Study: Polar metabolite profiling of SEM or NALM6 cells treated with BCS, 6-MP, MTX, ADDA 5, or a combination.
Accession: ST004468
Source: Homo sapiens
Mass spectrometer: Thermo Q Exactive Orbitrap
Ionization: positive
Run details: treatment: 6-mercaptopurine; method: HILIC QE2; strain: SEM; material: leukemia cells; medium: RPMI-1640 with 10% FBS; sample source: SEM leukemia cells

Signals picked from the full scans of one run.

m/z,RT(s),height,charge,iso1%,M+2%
120.061,443,1.8e5,-,-,-
177.066,443,1.8e5,-,-,-
217.119,443,1.7e5,-,-,-
239.149,443,1.7e5,-,-,-
224.103,443,1.7e5,-,-,-
438.060,443,1.7e5,-,-,-
233.066,443,1.7e5,-,-,-
193.061,443,1.7e5,-,-,-
197.092,443,1.6e5,-,-,-
373.123,443,1.6e5,-,-,-
367.005,443,1.6e5,-,-,-
179.082,443,1.5e5,-,-,-
311.087,443,1.4e5,-,-,-
258.073,443,1.3e5,-,-,-
221.113,444,8.3e5,-,-,-
211.071,444,7.0e5,-,-,-
111.067,444,7.0e5,-,-,-
384.153,444,6.5e5,-,-,-
165.066,444,5.0e5,-,-,-
290.087,444,4.1e5,-,-,-
316.065,444,2.8e5,-,-,-
302.098,444,2.6e5,-,-,-
135.081,444,2.4e5,-,-,-
168.085,444,2.0e5,-,-,-
214.119,444,1.9e5,-,-,-
135.055,444,1.8e5,-,-,-
164.082,444,1.8e5,-,-,-
293.098,446,1.4e6,-,-,-
75.076,446,1.2e6,-,-,-
220.082,446,1.1e6,-,-,-
414.006,446,1.0e6,-,-,-
208.045,446,1.0e6,-,-,-
246.061,446,8.9e5,-,-,-
174.076,446,8.3e5,-,-,-
113.035,446,6.4e5,-,-,-
379.107,446,5.7e5,-,-,-
228.062,446,5.6e5,-,-,-
161.092,446,5.2e5,-,-,-
111.055,446,5.0e5,-,-,-
173.092,446,4.9e5,-,-,-
154.098,446,4.6e5,-,-,-
155.034,446,3.8e5,-,-,-
182.092,446,3.5e5,-,-,-
131.082,446,3.3e5,-,-,-
197.103,446,3.3e5,-,-,-
279.059,446,3.3e5,-,-,-
380.091,446,3.2e5,-,-,-
215.103,446,3.2e5,-,-,-
291.082,446,3.2e5,-,-,-
244.093,446,3.1e5,-,-,-
333.129,446,3.1e5,-,-,-
152.082,446,2.8e5,-,-,-
344.058,446,2.7e5,-,-,-
142.061,446,2.5e5,-,-,-
383.054,446,2.5e5,-,-,-
786.163,446,2.3e5,-,-,-
194.093,446,2.3e5,-,-,-
168.113,446,2.2e5,-,-,-
124.051,446,2.1e5,-,-,-
95.024,446,2.1e5,-,-,-
366.075,446,2.1e5,-,-,-
305.069,446,1.9e5,-,-,-
147.076,446,1.9e5,-,-,-
345.129,446,1.9e5,-,-,-
194.104,446,1.9e5,-,-,-
303.118,446,1.7e5,-,-,-
193.090,446,1.7e5,-,-,-
210.040,446,1.6e5,-,-,-
163.039,446,1.4e5,-,-,-
344.097,446,1.3e5,-,-,-
99.055,447,1.3e6,-,-,-
139.098,447,8.8e5,-,-,-
130.098,447,6.4e5,-,-,-
169.108,447,4.6e5,-,-,-
181.108,447,4.2e5,-,-,-
98.048,447,3.5e5,-,-,-
107.060,447,3.1e5,-,-,-
90.055,447,2.8e5,-,-,-
114.103,447,2.4e5,-,-,-
100.039,447,1.8e5,-,-,-
220.119,447,1.8e5,-,-,-
183.029,449,3.2e5,-,-,-
113.023,449,3.0e5,-,-,-
141.018,449,2.8e5,-,-,-
279.071,449,1.8e5,-,-,-
381.045,449,1.6e5,-,-,-
219.098,452,1.4e6,-,-,-
188.101,452,9.3e5,-,-,-
444.149,452,6.6e5,1,28,-
124.082,452,5.5e5,-,-,-
308.133,452,2.5e5,-,-,-
152.017,452,1.3e5,-,-,-
430.091,453,1.6e6,1,23,-
153.066,453,1.4e6,-,-,-
206.102,453,1.3e6,-,-,-
454.177,453,1.3e6,1,11,-
227.055,453,1.2e6,-,-,-
184.061,453,1.1e6,-,-,-
119.049,453,8.8e5,-,-,-
197.045,453,8.7e5,-,-,-
169.061,453,6.5e5,-,-,-
147.044,453,6.2e5,-,-,-
209.044,453,5.4e5,-,-,-
280.136,453,5.0e5,-,-,-
428.093,453,4.4e5,-,-,-
420.331,453,4.0e5,-,-,-
129.064,453,3.9e5,-,-,-
144.096,453,3.3e5,-,-,-
409.117,453,3.0e5,-,-,-
390.103,453,2.7e5,-,-,-
257.090,453,2.6e5,-,-,-
337.031,453,2.2e5,-,-,-
173.045,453,2.2e5,-,-,-
167.034,453,2.0e5,-,-,-
185.045,453,1.9e5,-,-,-
377.088,453,1.7e5,-,-,-
260.087,453,1.7e5,-,-,-
229.155,453,1.6e5,-,-,-
273.108,453,1.3e5,-,-,-
580.068,455,2.3e5,-,-,-
318.118,455,2.1e5,-,-,-
316.113,455,1.8e5,-,-,-
202.071,457,1.2e6,-,-,-
201.051,457,1.1e6,-,-,-
141.066,457,9.0e5,-,-,-
192.050,457,8.0e5,-,-,-
132.066,457,4.9e5,-,-,-
321.129,457,3.8e5,-,-,-
261.060,457,3.3e5,-,-,-
302.087,457,3.2e5,-,-,-
191.066,457,3.1e5,-,-,-
202.119,457,3.0e5,-,-,-
244.191,457,2.9e5,-,-,-
390.119,457,2.6e5,-,-,-
233.113,457,2.5e5,-,-,-
232.129,457,1.8e5,-,-,-
172.072,457,1.7e5,-,-,-
175.098,457,1.6e5,-,-,-
198.076,457,1.6e5,-,-,-
228.098,457,1.4e5,-,-,-
88.076,459,1.0e6,-,-,-
164.055,459,8.2e5,-,-,-
104.071,459,8.2e5,-,-,-
125.082,459,8.0e5,-,-,-
150.076,459,7.2e5,-,-,-
225.072,459,6.4e5,-,-,-
125.071,459,5.5e5,-,-,-
327.103,459,4.9e5,-,-,-
126.066,459,4.7e5,-,-,-
148.060,459,4.3e5,-,-,-
74.096,459,4.3e5,-,-,-
208.119,459,3.2e5,-,-,-
114.091,459,3.1e5,-,-,-
194.140,459,2.7e5,-,-,-
148.087,459,2.7e5,-,-,-
286.055,459,2.6e5,-,-,-
148.097,459,2.3e5,-,-,-
188.093,459,2.1e5,-,-,-
123.067,459,2.0e5,-,-,-
304.102,459,1.8e5,-,-,-
113.090,459,1.7e5,-,-,-
135.067,459,1.4e5,-,-,-
433.330,459,1.4e5,-,-,-
111.079,459,1.4e5,-,-,-
97.076,460,1.4e6,-,-,-
99.055,460,1.2e6,-,-,-
113.071,460,8.4e5,-,-,-
117.066,460,7.8e5,-,-,-
114.066,460,6.7e5,-,-,-
130.098,460,5.3e5,-,-,-
128.082,460,5.1e5,-,-,-
131.082,460,4.3e5,-,-,-
127.087,460,2.9e5,-,-,-
129.066,460,2.4e5,-,-,-
145.100,462,1.4e6,-,-,-
296.097,462,5.0e5,-,-,-
126.055,462,4.0e5,-,-,-
240.050,462,2.2e5,-,-,-
285.094,462,1.8e5,-,-,-
146.118,463,1.4e6,-,-,-
124.095,466,1.7e5,-,-,-
307.065,468,9.2e5,-,-,-
318.079,468,8.3e5,-,-,-
242.066,468,4.2e5,-,-,-
309.065,469,1.3e5,-,-,-
304.066,472,1.4e6,-,-,-
147.029,472,1.0e6,-,-,-
260.076,472,9.1e5,-,-,-
359.108,472,8.5e5,1,12,-
415.080,472,8.1e5,1,26,-
144.066,472,7.0e5,-,-,-
289.055,472,6.9e5,-,-,-
319.113,472,4.0e5,-,-,-
663.069,472,2.8e5,-,-,-
400.097,472,2.6e5,-,-,-
277.090,472,2.3e5,-,-,-
345.092,472,1.9e5,-,-,-
444.124,472,1.8e5,-,-,-
236.014,472,1.8e5,-,-,-
379.087,472,1.7e5,-,-,-
339.082,472,1.7e5,-,-,-
415.156,472,1.6e5,-,-,-
246.001,472,1.4e5,-,-,-
371.108,474,1.8e5,-,-,-
292.066,474,1.3e5,-,-,-
103.087,475,1.6e6,-,-,-
99.055,475,1.1e6,-,-,-
113.071,475,6.9e5,-,-,-
124.082,475,6.9e5,-,-,-
114.066,475,6.5e5,-,-,-
111.067,475,5.5e5,-,-,-
112.051,475,4.2e5,-,-,-
141.077,475,2.7e5,-,-,-
82.053,475,2.3e5,-,-,-
96.056,475,2.3e5,-,-,-
99.079,477,9.3e5,-,-,-
362.086,478,1.2e6,-,-,-
166.053,478,5.3e5,-,-,-
385.127,478,2.3e5,-,-,-
525.146,480,1.3e6,1,25,-
236.076,480,9.0e5,-,-,-
301.060,480,8.5e5,-,-,-
173.092,480,7.7e5,-,-,-
259.092,480,6.0e5,-,-,-
243.097,480,5.8e5,-,-,-
433.091,480,5.6e5,-,-,-
122.084,480,5.3e5,-,-,-
327.103,480,5.0e5,-,-,-
262.111,480,4.8e5,-,-,-
190.071,480,4.8e5,-,-,-
285.071,480,3.7e5,-,-,-
89.035,480,3.7e5,-,-,-
198.089,480,2.9e5,-,-,-
122.081,480,2.5e5,-,-,-
353.043,480,2.5e5,-,-,-
220.101,480,2.3e5,-,-,-
119.090,480,2.2e5,-,-,-
146.081,480,2.2e5,-,-,-
389.119,480,1.8e5,-,-,-
285.108,480,1.7e5,-,-,-
110.024,480,1.7e5,-,-,-
308.069,480,1.6e5,-,-,-
513.147,480,1.6e5,-,-,-
177.066,480,1.5e5,-,-,-
427.098,480,1.5e5,-,-,-
377.166,480,1.4e5,-,-,-
349.087,480,1.3e5,-,-,-
810.132,483,4.2e5,-,-,-
343.113,483,2.9e5,-,-,-
244.081,483,2.7e5,-,-,-
145.099,483,2.4e5,-,-,-
442.108,483,1.5e5,-,-,-
234.097,484,1.5e6,-,-,-
149.027,484,1.5e6,-,-,-
169.018,484,1.4e6,-,-,-
286.103,484,1.1e6,-,-,-
377.118,484,9.5e5,-,-,-
121.040,484,9.4e5,-,-,-
417.113,484,9.0e5,-,-,-
269.099,484,8.6e5,-,-,-
358.124,484,8.4e5,-,-,-
304.113,484,7.8e5,-,-,-
262.092,484,7.5e5,-,-,-
251.095,484,7.2e5,-,-,-
321.092,484,7.1e5,-,-,-
403.098,484,7.0e5,-,-,-
239.066,484,6.8e5,-,-,-
348.092,484,6.5e5,-,-,-
252.108,484,6.3e5,-,-,-
346.087,484,6.0e5,-,-,-
347.108,484,5.6e5,-,-,-
162.040,484,5.5e5,-,-,-
415.097,484,4.8e5,-,-,-
356.108,484,4.3e5,-,-,-
376.134,484,4.3e5,-,-,-
242.113,484,4.1e5,-,-,-
247.129,484,4.0e5,-,-,-
384.092,484,3.8e5,-,-,-
399.103,484,3.8e5,-,-,-
212.055,484,3.7e5,-,-,-
315.081,484,3.6e5,-,-,-
367.017,484,3.1e5,-,-,-
269.076,484,3.0e5,-,-,-
306.129,484,2.7e5,-,-,-
264.107,484,2.5e5,-,-,-
362.108,484,2.5e5,-,-,-
422.032,484,2.3e5,-,-,-
135.081,484,2.1e5,-,-,-
306.263,484,1.6e5,-,-,-
194.118,484,1.4e5,-,-,-
239.149,484,1.3e5,-,-,-
172.067,486,1.3e6,-,-,-
124.082,486,8.9e5,-,-,-
74.024,486,1.4e5,-,-,-
124.095,486,1.4e5,-,-,-
101.071,487,1.6e6,-,-,-
87.092,487,1.2e6,-,-,-
73.076,487,8.5e5,-,-,-
102.066,487,7.4e5,-,-,-
117.066,487,6.4e5,-,-,-
99.055,487,6.0e5,-,-,-
209.103,487,1.4e5,-,-,-
185.103,487,1.4e5,-,-,-
186.087,490,1.5e5,-,-,-
225.048,491,1.6e6,-,-,-
354.083,491,5.0e5,-,-,-
225.087,491,3.9e5,-,-,-
415.097,491,3.8e5,-,-,-
279.118,491,2.5e5,-,-,-
313.066,491,1.6e5,-,-,-
271.092,493,1.3e6,-,-,-
230.066,493,8.1e5,-,-,-
358.124,493,7.8e5,-,-,-
149.034,493,7.5e5,-,-,-
295.113,493,6.7e5,-,-,-
169.061,493,6.4e5,-,-,-
377.118,493,6.4e5,1,23,-
216.050,493,6.0e5,-,-,-
151.050,493,5.7e5,-,-,-
109.040,493,5.6e5,-,-,-
186.076,493,5.3e5,-,-,-
204.063,493,5.1e5,-,-,-
356.108,493,4.3e5,-,-,-
403.097,493,3.8e5,-,-,-
186.053,493,3.3e5,-,-,-
284.069,493,3.2e5,-,-,-
243.047,493,3.0e5,-,-,-
376.134,493,2.7e5,-,-,-
426.096,493,2.5e5,-,-,-
103.039,493,2.5e5,-,-,-
163.071,493,1.8e5,-,-,-
322.113,493,1.6e5,-,-,-
227.183,493,1.5e5,-,-,-
140.071,493,1.5e5,-,-,-
379.134,493,1.3e5,-,-,-
123.055,494,1.3e6,-,-,-
269.039,494,1.2e6,-,-,-
160.060,494,1.0e6,-,-,-
127.050,494,8.5e5,-,-,-
438.100,494,6.5e5,-,-,-
269.076,494,5.6e5,-,-,-
98.984,494,3.0e5,-,-,-
165.066,494,2.5e5,-,-,-
318.092,494,2.1e5,-,-,-
215.055,494,2.1e5,-,-,-
273.108,494,1.7e5,-,-,-
118.065,494,1.6e5,-,-,-
224.066,494,1.6e5,-,-,-
173.021,496,5.2e5,-,-,-
303.082,496,4.9e5,-,-,-
192.040,496,4.0e5,-,-,-
150.066,496,3.6e5,-,-,-
334.113,496,2.4e5,-,-,-
88.039,496,2.3e5,-,-,-
112.087,497,9.0e5,-,-,-
315.118,499,2.1e5,-,-,-
326.088,499,1.6e5,-,-,-
359.108,500,1.2e6,-,-,-
199.071,500,7.1e5,-,-,-
305.001,500,5.9e5,-,-,-
181.061,500,4.8e5,-,-,-
296.131,500,4.7e5,-,-,-
300.994,500,3.8e5,-,-,-
180.087,500,3.4e5,-,-,-
331.113,500,2.6e5,-,-,-
298.093,500,2.5e5,-,-,-
211.071,500,2.4e5,-,-,-
362.107,500,2.2e5,-,-,-
236.150,500,2.0e5,-,-,-
331.044,500,1.8e5,-,-,-
178.123,500,1.8e5,-,-,-
150.128,500,1.7e5,-,-,-
146.165,500,1.6e5,-,-,-
170.045,500,1.5e5,-,-,-
198.088,500,1.4e5,-,-,-
128.071,500,1.3e5,-,-,-
277.103,502,1.6e6,-,-,-
84.044,502,1.5e6,-,-,-
231.097,502,1.5e6,-,-,-
278.087,502,1.4e6,-,-,-
191.066,502,1.4e6,-,-,-
156.029,502,1.3e6,-,-,-
248.076,502,1.2e6,-,-,-
130.050,502,1.2e6,-,-,-
430.091,502,1.1e6,1,20,-
236.076,502,1.1e6,-,-,-
319.124,502,1.1e6,-,-,-
190.071,502,1.0e6,-,-,-
305.097,502,1.0e6,-,-,-
122.096,502,9.9e5,-,-,-
171.113,502,9.5e5,-,-,-
264.071,502,9.4e5,-,-,-
204.086,502,9.0e5,-,-,-
410.082,502,8.9e5,-,-,-
216.087,502,8.8e5,-,-,-
208.082,502,8.8e5,-,-,-
259.092,502,8.6e5,-,-,-
276.195,502,8.6e5,1,23,-
143.045,502,8.5e5,-,-,-
261.072,502,8.4e5,-,-,-
